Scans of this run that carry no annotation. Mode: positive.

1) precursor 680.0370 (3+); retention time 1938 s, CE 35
444.312=14
531.336=10
621.366=8
627.066=19
630.291=18
630.904=13
636.486=57
787.312=10
796.320=56
797.227=13
798.022=41
798.767=40
853.666=19
862.295=27
863.164=8
888.983=11
897.405=47
953.869=100
954.748=36
1942.086=8
1966.258=12
1979.057=13
1981.202=42
1981.974=10
1983.695=9
1985.758=14
1990.106=9
1995.443=13

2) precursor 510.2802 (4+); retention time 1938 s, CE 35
598.721=9
627.136=4
630.490=11
636.526=100
796.354=5
1976.425=4

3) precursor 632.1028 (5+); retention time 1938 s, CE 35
588.832=5
592.496=6
735.769=28
740.237=100
753.055=6
1902.038=5
1978.471=6
1994.866=8
1999.228=6

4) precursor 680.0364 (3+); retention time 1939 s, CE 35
444.307=15
531.277=14
569.179=8
598.484=8
626.941=14
630.440=40
636.432=61
640.813=9
668.788=8
787.365=10
796.266=56
797.277=12
798.309=80
799.111=21
853.430=12
854.267=18
862.077=21
862.741=26
888.310=7
897.370=39
898.382=13
953.836=100
954.804=42
1886.701=9
1958.705=20
1969.589=8
1989.639=25
1999.165=8

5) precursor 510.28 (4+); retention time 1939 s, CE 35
598.904=7
630.619=14
636.495=100
796.718=6

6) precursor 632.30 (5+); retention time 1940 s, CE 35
592.475=6
735.770=26
740.294=100
752.978=6
1969.127=4

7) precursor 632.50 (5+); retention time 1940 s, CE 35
589.053=6
592.527=12
735.783=36
740.333=100
752.959=4
1996.361=5

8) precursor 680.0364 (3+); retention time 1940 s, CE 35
444.263=16
531.458=16
627.006=26
630.493=43
636.081=30
636.695=59
668.756=18
787.307=11
788.244=9
796.304=65
797.227=16
798.043=50
798.757=52
799.702=9
852.919=11
853.906=29
862.375=39
863.261=12
888.301=13
889.262=9
897.084=22
897.756=35
898.712=9
953.906=100
954.832=48
1927.246=9
1978.890=15
1979.978=10

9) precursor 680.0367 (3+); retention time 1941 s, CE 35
444.329=13
531.332=9
568.973=8
621.335=10
626.792=12
627.502=12
630.302=29
631.035=16
636.429=76
668.645=9
787.703=12
796.320=64
797.219=15
798.267=80
799.258=19
852.886=12
853.778=25
854.846=8
862.292=35
863.260=10
888.225=14
897.334=41
898.263=13
945.876=7
953.906=100
954.788=34
1959.276=9
1973.311=7

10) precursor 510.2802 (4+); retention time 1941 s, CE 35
598.776=7
630.593=14
636.500=100
796.326=6

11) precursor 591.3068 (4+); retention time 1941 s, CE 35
530.100=10
537.548=11
542.130=5
546.590=13
551.129=17
578.133=9
662.288=12
666.351=6
672.310=19
678.317=5
680.347=8
684.367=8
690.321=11
706.556=17
716.299=9
722.352=17
726.392=6
728.407=45
732.364=17
734.445=31
738.381=61
744.391=100
1962.246=9
1980.824=21

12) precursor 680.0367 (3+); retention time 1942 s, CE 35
316.220=9
444.293=12
531.339=10
591.490=12
626.966=16
630.472=31
631.402=9
636.426=74
637.337=10
668.695=8
787.323=11
796.322=64
797.220=18
798.271=77
799.241=28
852.863=12
853.801=25
854.879=14
862.324=35
888.267=13
889.083=8
897.294=42
898.097=12
944.962=10
953.893=100
954.837=40
1951.357=7
1989.645=13

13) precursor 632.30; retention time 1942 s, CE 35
200.961=8
558.935=7
573.938=5
578.235=7
585.187=10
588.966=54
592.389=100
594.711=5
595.568=4
599.326=13
606.636=5
611.048=6
613.645=9
618.639=7
620.087=19
621.672=21
623.002=6
623.874=9

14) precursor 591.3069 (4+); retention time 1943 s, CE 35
529.923=14
533.285=5
537.548=10
542.020=5
546.550=12
551.075=15
578.061=4
662.412=10
672.364=16
680.216=7
684.448=10
690.280=15
700.648=6
706.221=7
706.905=5
716.006=4
722.315=18
728.298=32
732.287=15
734.359=31
738.421=62
744.401=100
958.309=7
1975.876=17
1978.508=9

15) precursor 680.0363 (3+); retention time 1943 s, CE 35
444.334=14
531.203=11
569.038=8
591.443=16
592.619=11
627.145=23
630.443=43
636.493=84
668.636=13
787.498=12
796.370=60
797.290=17
798.292=81
799.266=29
852.949=17
853.729=16
854.555=11
862.389=33
863.245=13
888.720=11
897.302=43
898.232=18
953.854=100
954.621=41
955.285=17
1977.108=8
1990.080=8
1997.264=17

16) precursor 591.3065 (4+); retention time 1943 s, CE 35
537.429=12
542.088=7
546.412=7
550.850=11
578.191=7
662.339=8
666.459=5
672.291=23
678.216=5
680.166=7
684.295=9
690.319=12
700.644=7
706.405=15
716.294=9
722.202=12
728.336=37
732.210=15
734.296=31
738.234=68
744.279=100
1864.426=5
1924.416=5
1945.849=6
1950.111=6
1966.122=7
1984.071=10
1993.883=16

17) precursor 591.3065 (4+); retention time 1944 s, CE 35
530.038=7
537.607=13
546.689=13
551.072=19
578.204=14
662.309=8
662.970=6
672.351=20
673.157=4
680.291=7
684.487=10
690.265=11
700.580=6
706.622=13
716.147=5
721.892=5
722.627=14
728.458=47
732.210=8
732.818=5
734.291=28
734.939=12
738.465=68
744.467=100
1910.155=5
1925.648=4
1952.641=7
1986.073=12

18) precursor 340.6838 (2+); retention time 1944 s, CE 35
119.908=13
207.140=19
235.086=45
282.257=29
296.253=4
317.732=12
331.749=88
446.301=100
447.335=11
478.229=20
515.401=4
533.325=69
534.351=8
543.345=8
573.513=5
591.361=57
592.413=8

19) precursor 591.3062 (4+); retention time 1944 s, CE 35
530.132=10
533.355=5
537.502=10
541.994=7
546.582=9
551.008=15
577.962=6
640.489=4
662.326=11
666.395=5
672.388=23
680.245=7
684.291=12
690.253=11
700.614=5
706.478=8
716.434=11
722.298=19
728.345=40
731.964=7
732.684=8
734.320=36
738.340=73
744.385=100
1935.840=4
1976.494=11
1985.601=6

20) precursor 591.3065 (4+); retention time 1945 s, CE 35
530.016=6
537.431=15
542.161=7
546.596=6
551.003=13
578.020=8
662.216=8
672.316=26
678.291=5
680.087=6
684.296=8
690.168=10
706.479=14
716.366=8
722.296=14
728.240=37
732.313=19
734.295=36
738.279=75
744.282=100
1955.787=7
1970.041=5
1971.574=5
1976.443=8
1982.692=6
1983.659=16
1988.846=7
1996.483=10

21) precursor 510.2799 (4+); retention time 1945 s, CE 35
598.912=7
630.393=8
631.082=9
636.607=100
796.591=5
1983.153=5

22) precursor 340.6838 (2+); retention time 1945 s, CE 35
120.050=14
207.088=25
208.057=4
235.029=47
236.122=7
282.374=33
296.123=5
317.865=14
331.850=95
446.329=100
447.273=24
478.270=17
479.352=5
515.282=4
533.345=68
534.415=22
543.270=10
573.405=4
591.394=53
592.375=19

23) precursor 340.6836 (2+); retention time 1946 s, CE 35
119.990=15
207.146=20
235.107=42
282.305=26
296.283=6
317.703=10
331.775=81
446.303=100
447.365=7
478.260=18
515.380=4
533.297=71
534.291=8
543.346=11
573.489=5
591.429=61
592.484=9

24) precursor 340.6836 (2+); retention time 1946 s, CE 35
119.945=17
207.125=23
208.092=5
235.043=41
236.127=9
282.294=34
296.115=5
317.915=14
331.876=100
446.314=98
447.396=27
478.220=15
479.327=4
533.383=68
534.360=21
543.321=12
573.389=5
591.401=59
592.414=25

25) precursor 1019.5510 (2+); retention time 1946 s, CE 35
444.371=11
640.539=8
787.151=7
796.122=33
798.036=22
844.915=8
853.600=99
862.152=52
910.171=5
915.604=6
939.752=5
944.760=9
953.625=100
989.146=6
1002.022=28
1002.641=27
1123.552=15
1251.757=8
1279.840=14
1594.935=75
1596.013=7
1896.778=18
1949.172=8
1964.828=25
1970.926=19
1983.543=8
1994.884=5
1996.203=6

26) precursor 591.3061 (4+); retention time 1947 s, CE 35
529.996=5
533.022=5
537.362=10
546.535=11
550.950=12
578.163=9
662.287=14
666.352=6
672.312=19
684.180=7
690.170=14
700.567=7
706.333=12
716.281=8
722.199=20
722.892=5
728.300=32
732.250=15
734.323=26
738.259=68
744.274=100
745.145=6
958.142=6
1952.131=5
1969.415=4
1980.875=5
1987.986=6
1998.798=23

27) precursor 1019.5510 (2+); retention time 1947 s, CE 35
444.301=11
640.462=4
787.297=5
796.313=26
798.113=15
798.759=4
844.419=5
845.050=6
853.720=100
854.710=5
862.286=35
910.170=6
944.901=5
953.852=70
997.567=4
1002.362=31
1003.197=9
1123.553=11
1279.818=11
1481.793=5
1594.908=43
1595.880=24
1908.755=5
1927.255=10
1982.891=10
1997.751=5

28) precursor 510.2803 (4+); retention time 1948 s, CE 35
598.905=9
630.728=13
636.621=100
796.479=7
1999.817=7

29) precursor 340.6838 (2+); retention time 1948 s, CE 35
119.983=14
207.111=19
235.111=52
236.127=7
282.357=26
296.068=5
317.709=13
318.339=4
331.879=98
446.323=100
447.305=23
478.276=22
479.355=6
533.345=65
534.312=22
543.288=8
591.383=58
592.416=23

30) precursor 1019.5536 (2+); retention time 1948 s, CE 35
444.350=19
640.431=9
787.450=7
796.044=29
796.670=22
798.198=43
845.256=8
852.893=9
853.613=74
854.241=46
855.407=7
862.274=58
897.414=9
944.839=18
953.847=100
1002.440=40
1123.627=11
1279.741=12
1280.859=12
1481.789=6
1594.891=60
1595.916=41
1879.849=11
1938.922=11
1982.656=16
1986.672=7
1999.279=16
1999.948=14

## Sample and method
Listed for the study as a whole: food metagenome, blank sample
Instrument: LTQ-FT (Thermo Fisher Scientific)
This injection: food: Yogurt; organism: food metagenome
Study: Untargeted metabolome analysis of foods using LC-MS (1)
